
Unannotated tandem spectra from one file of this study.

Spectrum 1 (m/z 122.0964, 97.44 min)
79.0542 2
103.0542 1
105.0699 25
107.0729 15
122.0964 100
